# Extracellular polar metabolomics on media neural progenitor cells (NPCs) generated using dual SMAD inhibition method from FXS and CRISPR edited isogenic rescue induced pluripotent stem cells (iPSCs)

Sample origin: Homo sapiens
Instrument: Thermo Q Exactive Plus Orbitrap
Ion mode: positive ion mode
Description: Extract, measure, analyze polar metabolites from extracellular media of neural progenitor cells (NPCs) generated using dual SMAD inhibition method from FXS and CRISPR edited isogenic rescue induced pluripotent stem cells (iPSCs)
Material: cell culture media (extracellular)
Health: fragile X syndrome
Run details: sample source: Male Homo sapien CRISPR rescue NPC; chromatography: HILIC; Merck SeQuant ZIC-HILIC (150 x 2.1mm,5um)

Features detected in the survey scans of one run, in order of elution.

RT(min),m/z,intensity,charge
14.80,269.210,5.4e4,-
14.80,268.245,5.4e4,-
14.80,122.096,5.2e4,-
14.80,313.175,4.8e4,-
14.80,148.108,4.6e4,-
14.82,119.086,1.1e5,-
14.82,268.080,8.4e4,-
14.82,105.099,7.7e4,-
14.82,167.154,6.4e4,-
14.82,156.149,6.3e4,-
14.82,127.050,6.1e4,-
14.82,158.117,6.0e4,-
14.82,120.091,5.6e4,-
14.82,271.111,5.5e4,-
14.82,160.061,5.1e4,-
14.82,141.121,4.1e4,-
14.85,240.142,5.4e4,-
14.85,148.060,5.0e4,-
14.85,117.139,4.6e4,-
14.85,172.112,4.2e4,-
14.87,75.058,6.4e4,-
14.87,175.108,5.8e4,-
14.87,148.087,4.3e4,-
14.89,198.123,6.7e4,-
14.89,324.216,6.2e4,-
14.89,279.101,5.6e4,-
14.89,206.025,5.2e4,-
14.92,154.097,5.3e4,-
14.94,137.071,2.0e5,-
14.94,189.160,6.7e4,-
14.94,179.118,5.2e4,-
14.94,215.139,5.1e4,-
14.94,87.044,5.0e4,-
14.99,136.067,1.1e5,-
14.99,146.137,7.7e4,-
14.99,95.086,6.0e4,-
14.99,180.044,5.7e4,-
14.99,128.107,5.2e4,-
14.99,180.113,4.7e4,-
14.99,217.118,4.7e4,-
15.01,268.059,1.4e5,-
15.01,239.102,9.6e4,-
15.01,268.131,8.5e4,-
15.01,164.056,5.4e4,-
15.04,142.105,8.0e4,-
15.06,75.094,5.8e4,-
15.09,203.175,5.8e4,-
15.09,312.944,5.2e4,-
15.11,127.032,5.5e4,-
15.11,129.074,4.9e4,-
15.11,206.067,4.8e4,-
15.13,126.103,2.6e5,-
15.13,252.191,5.8e4,-
15.13,123.051,5.4e4,-
15.13,147.055,5.1e4,-
15.13,365.206,4.5e4,-
15.16,208.144,7.1e4,-
15.16,370.981,6.1e4,-
15.16,437.924,5.6e4,-
15.16,203.081,5.1e4,-
15.16,298.197,4.7e4,-
15.16,225.087,4.4e4,-
15.16,115.050,4.3e4,-
15.16,109.029,4.2e4,-
15.18,175.108,6.5e4,-
15.18,277.061,5.9e4,-
15.18,101.116,5.0e4,-
15.18,272.185,4.9e4,-
15.18,178.035,4.7e4,-
15.18,150.027,4.4e4,-
15.21,175.086,4.6e4,-
15.21,134.060,4.5e4,-
15.23,105.099,6.3e4,-
15.23,169.133,5.9e4,-
15.23,103.087,5.6e4,-
15.23,232.118,4.3e4,-
15.25,254.102,7.9e4,-
15.25,230.139,5.5e4,-
15.25,235.107,5.4e4,-
15.25,165.113,5.2e4,-
15.25,180.138,5.1e4,-
15.25,250.994,4.8e4,-
15.28,316.190,5.1e4,-
15.28,150.112,5.0e4,-
15.28,198.112,4.1e4,-
15.30,91.055,1.0e5,-
15.30,268.076,7.7e4,-
15.30,89.055,5.2e4,-
15.30,316.950,5.0e4,-
15.30,220.096,4.7e4,-
15.33,268.060,7.7e4,-
15.33,235.912,6.3e4,-
15.33,120.091,5.8e4,-
15.33,105.074,5.7e4,-
15.33,110.073,4.5e4,-
15.35,105.099,7.1e4,-
15.35,232.082,4.8e4,-
15.35,135.092,4.4e4,-
15.37,119.085,1.1e5,-
15.37,176.070,5.2e4,-
15.37,111.064,4.6e4,-
15.37,154.072,4.6e4,-
15.40,81.034,5.0e4,-
15.40,267.964,4.8e4,-
15.40,121.076,4.7e4,-
15.40,193.122,4.1e4,-
15.42,174.112,5.0e4,-
15.45,136.056,1.0e5,-
15.45,190.086,6.4e4,-
15.45,312.944,5.5e4,-
15.45,136.055,5.4e4,-
15.45,89.073,5.2e4,-
15.45,186.112,5.2e4,-
15.45,190.097,4.9e4,-
15.45,109.101,4.4e4,-
15.47,194.093,6.3e4,-
15.47,124.112,4.1e4,-
15.49,136.097,6.2e4,-
15.49,128.090,5.8e4,-
15.49,177.102,5.2e4,-
15.49,324.217,4.8e4,-
15.52,105.106,6.4e4,-
15.52,88.095,5.7e4,-
15.52,206.067,4.5e4,-
15.54,268.245,4.8e4,-
15.57,137.070,2.2e5,-
15.57,133.101,6.1e4,-
15.57,268.131,6.1e4,-
15.57,271.111,6.1e4,-
15.57,250.093,5.0e4,-
15.57,150.112,4.9e4,-
15.59,375.013,9.2e4,-
15.59,85.029,6.7e4,-
15.59,237.163,5.8e4,-
15.59,177.095,5.6e4,-
15.59,259.128,5.5e4,-
15.59,282.202,4.8e4,-
15.61,156.149,5.2e4,-
15.61,154.097,4.3e4,-
15.64,119.086,1.3e5,-
15.64,149.013,8.2e4,-
15.64,233.914,7.4e4,-
15.64,279.101,6.0e4,-
15.66,186.112,6.0e4,-
15.66,165.113,5.8e4,-
15.66,175.086,5.0e4,-
15.69,145.985,1.2e5,-
15.69,136.056,1.0e5,-
15.69,161.128,6.5e4,-
15.69,141.121,5.3e4,-
15.69,375.997,4.8e4,-
15.69,122.077,4.7e4,-
15.69,273.959,4.5e4,-
15.71,120.081,6.2e4,-
15.71,122.096,5.8e4,-
15.71,123.051,5.8e4,-
15.71,207.112,4.6e4,-
15.71,233.149,4.5e4,-
15.73,91.054,9.7e4,-
15.73,219.134,6.0e4,-
15.73,213.094,5.0e4,-
15.76,453.902,6.8e4,-
15.76,128.107,5.4e4,-
15.78,103.087,6.2e4,-
15.78,169.133,5.8e4,-
15.78,158.117,5.3e4,-
15.78,190.086,5.3e4,-
15.78,109.029,4.2e4,-
15.81,162.112,8.3e4,-
15.81,250.118,6.5e4,-
15.81,189.160,5.7e4,-
15.81,232.082,5.6e4,-
15.81,160.116,5.0e4,-
15.81,182.128,4.5e4,-
15.83,268.058,1.0e5,-
15.83,118.091,7.3e4,-
15.83,105.106,6.7e4,-
15.83,121.076,6.4e4,-
15.83,113.035,6.3e4,-
15.83,246.097,5.8e4,-
15.83,164.056,5.0e4,-
15.83,313.175,4.9e4,-
15.83,117.139,4.7e4,-
15.85,146.137,6.4e4,-
15.85,272.185,5.1e4,-
15.85,147.068,4.8e4,-
15.88,137.071,1.8e5,-
15.88,137.107,6.4e4,-
15.88,198.112,6.1e4,-
15.88,194.129,5.4e4,-
15.88,164.107,4.1e4,-
15.88,134.060,3.9e4,-
15.90,388.341,6.2e4,-
15.90,235.107,5.7e4,-
15.90,154.097,4.9e4,-
15.90,178.035,4.5e4,-
15.90,267.964,4.4e4,-
15.90,133.079,4.3e4,-
15.93,268.080,1.1e5,-
15.93,123.060,7.0e4,-
15.93,268.071,5.9e4,-
15.93,253.118,5.3e4,-
15.93,136.097,4.9e4,-
15.95,312.944,6.0e4,-
15.95,95.086,5.9e4,-
15.95,123.051,5.9e4,-
15.95,352.920,5.3e4,-
15.95,429.279,4.9e4,-
15.95,207.112,4.5e4,-
16.02,137.071,1.9e5,-
16.02,118.090,7.7e4,-
16.02,203.175,7.2e4,-
16.02,168.102,6.9e4,-
16.02,197.128,5.1e4,-
16.02,342.139,4.5e4,-
16.05,399.013,7.2e4,-
16.05,176.070,5.2e4,-
16.05,142.105,5.0e4,-
16.05,436.896,4.7e4,-
16.07,81.070,4.8e4,-
16.07,198.080,4.3e4,-
16.10,160.116,4.4e4,-
16.12,91.054,9.6e4,-
16.12,177.102,6.5e4,-
16.12,170.117,5.4e4,-
16.12,205.086,4.9e4,-
16.12,228.134,3.6e4,-
16.14,172.169,4.3e4,-
16.17,74.061,5.1e5,-
16.17,120.091,5.4e4,-
16.17,215.139,5.3e4,-
16.17,267.962,5.0e4,-
16.19,271.111,5.3e4,-
16.22,148.108,5.3e4,-
16.22,230.139,5.1e4,-
16.26,316.189,5.0e4,-
16.29,136.067,1.1e5,-
16.29,164.056,6.4e4,-
16.29,162.112,5.7e4,-
16.29,150.026,4.8e4,-
16.31,148.060,4.3e4,-
16.31,164.107,3.5e4,-
